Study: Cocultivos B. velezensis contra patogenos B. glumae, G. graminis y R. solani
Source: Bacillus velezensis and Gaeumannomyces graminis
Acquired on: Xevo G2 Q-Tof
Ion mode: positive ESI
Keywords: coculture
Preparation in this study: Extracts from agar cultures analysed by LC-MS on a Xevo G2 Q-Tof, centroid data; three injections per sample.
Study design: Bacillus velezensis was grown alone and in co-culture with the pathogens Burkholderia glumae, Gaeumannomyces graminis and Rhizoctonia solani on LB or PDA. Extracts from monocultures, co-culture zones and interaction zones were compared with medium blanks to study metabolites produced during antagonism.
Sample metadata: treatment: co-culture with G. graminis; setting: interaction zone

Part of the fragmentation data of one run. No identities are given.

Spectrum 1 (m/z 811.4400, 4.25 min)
* 305.0864 5
* 363.0960 36
* 364.0973 3
* 365.1135 100
* 366.1173 10
* 811.4380 51

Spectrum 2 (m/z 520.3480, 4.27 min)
* 104.1087 3
* 105.0707 1
* 109.1097 1
* 114.0934 1
* 124.9963 1
* 136.0681 1
* 137.0722 35
* 152.0360 1
* 184.0799 2
* 185.0789 2
* 194.0486 1
* 211.0721 1
* 248.1120 2
* 249.0864 1
* 278.0631 1
* 290.1143 5
* 291.1260 1
* 308.1281 7
* 309.1349 2
* 378.2692 5
* 406.2702 4
* 520.3453 100

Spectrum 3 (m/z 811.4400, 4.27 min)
* 235.0934 3
* 275.0835 5
* 305.0908 6
* 363.0970 27
* 364.0952 3
* 365.1125 100
* 366.1170 13
* 394.2869 2
* 811.4316 64

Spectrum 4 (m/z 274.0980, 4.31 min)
* 79.0597 5
* 80.0544 6
* 91.0580 4
* 95.0858 3
* 96.0838 100
* 97.0874 9
* 98.0978 5
* 110.1021 8
* 124.1165 6
* 130.0752 3
* 132.9061 3
* 133.9141 13
* 138.1286 5
* 139.1387 13
* 140.1461 22
* 149.9078 11
* 150.9183 6
* 151.9241 6
* 151.9522 4
* 151.9627 4
* 164.0225 5
* 212.0150 4

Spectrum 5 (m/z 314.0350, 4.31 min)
* 70.0685 3
* 88.0245 4
* 88.0793 7
* 91.0583 35
* 92.0273 3
* 93.0726 3
* 95.0370 3
* 96.0847 100
* 97.0883 5
* 98.0983 4
* 106.0876 5
* 110.1003 8
* 116.0622 3
* 124.1176 3
* 138.1310 13
* 139.1291 9
* 139.1410 49
* 140.1471 49
* 141.1538 3
* 153.0732 3
* 172.1193 13
* 227.8883 10

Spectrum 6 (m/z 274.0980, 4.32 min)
* 67.0577 5
* 77.0431 11
* 87.0163 4
* 91.0578 8
* 93.0749 7
* 96.0844 100
* 97.0914 6
* 99.1051 8
* 108.0842 6
* 110.1004 13
* 124.1147 6
* 131.9212 5
* 132.9098 12
* 133.9169 17
* 138.1316 8
* 139.1394 20
* 140.1471 32
* 141.1501 5
* 149.9098 5
* 167.9237 12
* 205.0694 7
* 232.1378 6

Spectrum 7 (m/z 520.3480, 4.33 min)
* 109.1026 3
* 125.0064 3
* 127.1570 4
* 137.0738 63
* 138.0744 6
* 138.8679 2
* 184.0760 10
* 248.1070 3
* 254.1915 7
* 266.1109 3
* 290.1212 3
* 301.1619 2
* 305.9859 2
* 308.1263 16
* 310.0994 2
* 378.2630 10
* 379.2780 3
* 406.2452 3
* 406.2624 4
* 407.2723 4
* 423.3054 2
* 520.3456 100

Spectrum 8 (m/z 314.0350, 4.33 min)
* 79.0599 8
* 82.0684 7
* 88.0281 8
* 88.0783 8
* 91.0575 100
* 94.0714 6
* 95.0568 14
* 96.0848 93
* 97.0876 13
* 106.0872 10
* 108.0795 4
* 118.9638 4
* 132.0822 4
* 138.1344 12
* 139.1379 42
* 140.1474 58
* 143.0838 5
* 172.1268 7
* 187.1032 8
* 191.9963 4
* 195.1158 4
* 236.1920 4

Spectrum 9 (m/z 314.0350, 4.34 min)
* 73.0858 5
* 88.0249 6
* 91.0568 100
* 95.0385 3
* 95.0784 4
* 96.0841 50
* 98.0940 6
* 106.0920 10
* 107.0827 7
* 110.0931 4
* 115.0546 4
* 117.0612 5
* 124.1088 6
* 128.0642 4
* 135.0441 3
* 138.1297 8
* 139.1388 49
* 140.1436 36
* 151.0545 5
* 172.1186 6
* 209.8724 7
* 255.7416 4

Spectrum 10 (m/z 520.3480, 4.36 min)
* 125.0042 1
* 125.0285 1
* 137.0730 57
* 138.0724 2
* 147.0581 2
* 184.0764 3
* 203.9855 1
* 248.1095 2
* 266.1209 2
* 290.1188 8
* 308.1285 10
* 318.0323 1
* 378.2677 4
* 406.2677 10
* 407.2675 2
* 502.3241 3
* 520.3456 100

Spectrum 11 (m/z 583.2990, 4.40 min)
* 77.0411 2
* 91.0564 4
* 143.0887 2
* 167.0863 2
* 241.0847 10
* 266.0662 4
* 289.1845 35
* 290.1819 3
* 290.1972 2
* 291.1907 2
* 389.2183 3
* 391.2363 3
* 435.2640 3
* 479.2875 100
* 480.2883 30
* 481.2968 2
* 486.3185 3
* 541.9073 3

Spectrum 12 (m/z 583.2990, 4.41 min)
* 117.0723 4
* 241.0886 5
* 289.1841 33
* 290.1909 4
* 358.2084 3
* 389.2196 4
* 390.2163 2
* 400.2226 2
* 435.2555 3
* 479.2873 100
* 480.2866 16

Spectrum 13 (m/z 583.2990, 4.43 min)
* 91.0550 4
* 105.0739 3
* 107.0869 2
* 111.0504 2
* 113.0627 3
* 117.0722 3
* 129.0735 3
* 143.0943 3
* 214.0271 3
* 241.0869 7
* 262.1764 2
* 289.1865 35
* 290.1832 5
* 335.1946 2
* 389.2247 8
* 391.2296 3
* 401.2476 4
* 479.2856 100
* 480.2898 24
* 485.3099 3

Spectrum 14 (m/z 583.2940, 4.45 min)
* 95.0878 3
* 117.0725 5
* 143.0863 4
* 145.1066 4
* 184.0939 6
* 207.1257 3
* 253.1038 4
* 289.1852 25
* 290.1861 9
* 290.2216 3
* 292.2559 3
* 299.2668 4
* 376.0699 3
* 389.2228 8
* 435.2651 6
* 436.2875 3
* 470.0878 4
* 479.2887 100
* 480.2892 25
* 481.2862 4
* 485.3099 7
* 583.2907 4

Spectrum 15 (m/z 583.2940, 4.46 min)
* 70.0689 6
* 91.0587 6
* 119.0927 8
* 153.0767 9
* 167.0763 5
* 181.1056 5
* 182.1276 7
* 186.1261 11
* 241.0882 10
* 268.9730 7
* 278.1319 5
* 280.1183 6
* 287.1814 6
* 289.1843 17
* 305.9960 5
* 340.0730 6
* 350.2353 6
* 363.1851 5
* 376.0740 5
* 391.2227 5
* 479.2835 100
* 480.2888 18

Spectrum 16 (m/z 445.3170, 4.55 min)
* 79.0586 17
* 81.0745 17
* 91.0577 63
* 105.0748 39
* 117.0725 17
* 119.0921 18
* 129.0735 34
* 131.0906 23
* 143.0921 31
* 145.1048 24
* 159.1117 25
* 169.1000 21
* 171.1088 27
* 181.1015 21
* 182.1049 17
* 183.1193 22
* 184.1149 22
* 185.1346 30
* 195.1225 38
* 197.1420 26
* 207.1185 19
* 445.3220 100

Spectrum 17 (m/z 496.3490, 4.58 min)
* 86.0997 21
* 87.1036 2
* 98.9921 4
* 104.1111 65
* 125.0041 35
* 126.0114 3
* 141.0676 4
* 166.0696 6
* 167.0744 3
* 184.0782 100
* 184.2289 2
* 185.0797 4
* 236.1536 7
* 266.2522 3
* 268.2656 4
* 295.1399 3
* 313.2743 3

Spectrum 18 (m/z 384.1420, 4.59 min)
* 59.9938 15
* 79.0582 9
* 81.0763 15
* 95.0518 29
* 107.0528 100
* 108.0596 11
* 116.0580 35
* 117.0588 10
* 119.0891 8
* 123.0475 17
* 131.0979 13
* 134.0400 7
* 135.0448 19
* 136.0672 20
* 152.1073 6
* 172.1195 33
* 173.1311 7
* 206.1053 27
* 267.1512 6
* 270.8468 7
* 287.1005 7
* 315.2850 7

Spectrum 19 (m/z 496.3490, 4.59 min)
* 71.0745 2
* 86.1000 25
* 87.1045 3
* 98.9874 3
* 104.1103 52
* 105.1140 5
* 125.0022 21
* 143.0862 2
* 166.0661 5
* 184.0792 100
* 185.0815 4
* 212.2402 3
* 236.1523 8
* 266.2553 3
* 313.2849 3
* 413.2199 2
* 480.3688 3

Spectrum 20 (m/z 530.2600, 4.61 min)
* 105.0411 21
* 111.0485 20
* 119.0853 20
* 197.0490 75
* 211.0525 20
* 234.1489 31
* 246.0977 22
* 274.1471 24
* 280.2993 24
* 287.1045 24
* 296.8235 26
* 299.0732 56
* 332.0849 100
* 343.0446 21
* 387.1764 33
* 387.2446 20
* 400.2112 43
* 400.2443 23
* 411.2488 22
* 452.2741 23
* 456.7958 36
* 495.3778 20

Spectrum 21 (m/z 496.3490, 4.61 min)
* 86.0996 26
* 98.9900 4
* 104.1109 64
* 105.1130 3
* 125.0027 21
* 166.0679 6
* 184.0785 100
* 185.0808 2
* 236.1610 4

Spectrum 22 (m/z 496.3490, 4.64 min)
* 86.0999 41
* 87.1040 4
* 98.9897 7
* 104.1100 53
* 105.1124 3
* 125.0044 26
* 166.0663 4
* 184.0776 100
* 209.1256 3
* 236.1543 5
* 313.2720 2

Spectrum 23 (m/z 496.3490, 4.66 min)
* 86.0996 26
* 87.1005 3
* 98.9873 4
* 104.1101 74
* 105.1136 5
* 119.0915 2
* 125.0035 31
* 144.1057 5
* 158.0633 2
* 166.0645 4
* 166.0799 2
* 184.0784 100
* 185.0824 7
* 228.2398 2
* 236.1630 9
* 260.1739 4
* 453.3535 5

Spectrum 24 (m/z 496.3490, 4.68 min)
* 71.0778 11
* 71.0889 2
* 86.0982 16
* 95.0838 3
* 98.9907 4
* 104.1102 60
* 125.0039 24
* 137.0707 4
* 144.1004 5
* 166.0610 2
* 166.0719 3
* 184.0776 100
* 185.0789 6
* 236.1534 42
* 237.1496 2
* 237.1631 2
* 266.2580 4
* 266.2890 2
* 313.2850 6
* 322.1538 2
* 437.2533 5

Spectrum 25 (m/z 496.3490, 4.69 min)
* 71.0751 5
* 86.1014 45
* 95.0880 3
* 98.9885 5
* 104.1099 79
* 105.0679 5
* 105.1167 3
* 109.1035 4
* 121.1047 5
* 125.0037 27
* 137.0630 3
* 144.1039 10
* 162.1204 5
* 166.0637 9
* 167.0729 5
* 184.0786 93
* 185.0773 12
* 236.1554 100
* 237.1750 5
* 313.2719 5
* 328.0685 3
* 478.3195 3

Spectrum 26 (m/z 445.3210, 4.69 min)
* 105.0724 38
* 107.0882 19
* 117.0693 16
* 119.0886 23
* 131.0897 37
* 134.1114 17
* 141.0728 17
* 143.0858 31
* 145.0683 15
* 145.1064 21
* 157.1058 28
* 169.1110 19
* 170.0991 24
* 172.0948 16
* 176.0746 14
* 184.1187 25
* 185.1308 14
* 195.1202 17
* 203.0818 27
* 211.1562 17
* 247.1522 16
* 445.3226 100

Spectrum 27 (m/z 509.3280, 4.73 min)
* 91.0623 5
* 124.0440 8
* 135.0297 3
* 148.0810 5
* 149.1332 3
* 170.0423 13
* 193.1182 4
* 243.0514 3
* 249.2136 4
* 256.2062 3
* 263.0992 7
* 269.0686 4
* 350.2343 10
* 352.0122 3
* 378.2296 11
* 387.1938 5
* 396.2443 100
* 397.2527 3
* 406.2877 3
* 407.0853 4
* 408.7739 4
* 409.7952 4

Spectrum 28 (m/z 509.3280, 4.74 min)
* 117.0233 6
* 121.1103 4
* 131.0864 8
* 166.0509 4
* 180.1890 9
* 212.0627 4
* 233.1340 4
* 246.0446 20
* 281.2127 7
* 282.0699 4
* 314.1646 5
* 349.2511 5
* 378.2228 49
* 396.2443 100
* 397.2473 23
* 405.2443 7
* 410.2675 6
* 412.2578 5
* 426.0260 4
* 452.8075 5
* 475.3006 6
* 509.3255 10

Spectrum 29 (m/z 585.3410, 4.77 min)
* 121.0695 93
* 128.0661 79
* 129.0744 52
* 131.0890 64
* 143.0895 90
* 144.0962 32
* 159.0849 83
* 160.1169 30
* 167.0925 29
* 179.0873 30
* 185.0990 26
* 195.0839 32
* 204.1077 66
* 209.1020 47
* 222.1063 29
* 236.1253 31
* 251.1495 41
* 284.1645 59
* 376.2307 42
* 421.2496 25
* 493.2707 69
* 585.3378 100

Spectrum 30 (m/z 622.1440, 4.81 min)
* 99.0523 2
* 292.9838 2
* 305.9892 7
* 376.0684 100
* 377.0717 15
* 378.0670 10
* 394.0815 5
* 395.0833 2
* 418.0816 24
* 419.0892 7
* 420.0637 2
* 460.0922 2
